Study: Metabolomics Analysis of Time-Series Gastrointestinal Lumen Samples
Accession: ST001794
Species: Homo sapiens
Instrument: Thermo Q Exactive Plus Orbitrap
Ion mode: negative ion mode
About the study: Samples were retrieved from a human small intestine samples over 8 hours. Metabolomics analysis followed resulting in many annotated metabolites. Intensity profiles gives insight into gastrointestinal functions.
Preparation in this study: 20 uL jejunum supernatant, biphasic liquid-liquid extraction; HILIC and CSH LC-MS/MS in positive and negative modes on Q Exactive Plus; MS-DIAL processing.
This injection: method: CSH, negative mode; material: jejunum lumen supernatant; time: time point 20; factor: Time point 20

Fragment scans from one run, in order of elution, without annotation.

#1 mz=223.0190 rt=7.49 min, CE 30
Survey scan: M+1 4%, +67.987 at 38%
dominant (> 60 %) at m/z 141.0154.
trace (≤ 5 %) at m/z 141.0519 176.9483 201.2555.

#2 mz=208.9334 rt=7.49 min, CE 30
dominant (> 60 %) at m/z 126.9996.
minor (5–25 %) at m/z 121.0095 141.0157 154.9463 201.1571.

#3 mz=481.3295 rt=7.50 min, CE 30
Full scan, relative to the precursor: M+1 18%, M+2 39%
dominant (> 60 %) at m/z 73.9748 103.3781 320.4861 391.2346.

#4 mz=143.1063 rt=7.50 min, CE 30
dominant (> 60 %) at m/z 143.1066.
minor (5–25 %) at m/z 71.0790 90.4958 93.3496 122.2690.

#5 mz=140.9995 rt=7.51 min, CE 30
dominant (> 60 %) at m/z 73.9455 74.0210 79.0594 83.0655 86.0202 93.0040 94.8596 95.8822 113.0249 114.9365 116.0961 119.9447 120.1090 121.0626 123.1488 128.0239 135.9346.

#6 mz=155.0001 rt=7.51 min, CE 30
dominant (> 60 %) at m/z 72.9914.
minor (5–25 %) at m/z 86.1934.

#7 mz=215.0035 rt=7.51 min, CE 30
dominant (> 60 %) at m/z 154.9458.
major (25–60 %) at m/z 149.1154.
minor (5–25 %) at m/z 93.0522 147.0994 172.9563 196.9928.
trace (≤ 5 %) at m/z 92.0488 138.0372 142.9960 143.9987 159.0091 169.1401.

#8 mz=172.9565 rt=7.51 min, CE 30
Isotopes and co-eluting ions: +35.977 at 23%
dominant (> 60 %) at m/z 154.9458.
minor (5–25 %) at m/z 172.9564.

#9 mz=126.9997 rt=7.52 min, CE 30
dominant (> 60 %) at m/z 70.2785 71.4039 84.0487 98.0000 118.6797.

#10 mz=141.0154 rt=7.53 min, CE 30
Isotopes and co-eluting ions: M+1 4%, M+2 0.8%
dominant (> 60 %) at m/z 75.4957 78.1017 92.7922 96.3839 109.9785 132.1532.

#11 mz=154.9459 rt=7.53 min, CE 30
dominant (> 60 %) at m/z 154.9458.
minor (5–25 %) at m/z 72.9914.
trace (≤ 5 %) at m/z 73.0280 73.9137 75.8920 121.0851 150.8795.

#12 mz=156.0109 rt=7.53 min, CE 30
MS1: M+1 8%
dominant (> 60 %) at m/z 156.0109.
major (25–60 %) at m/z 92.0490.
trace (≤ 5 %) at m/z 78.9720 79.9796.
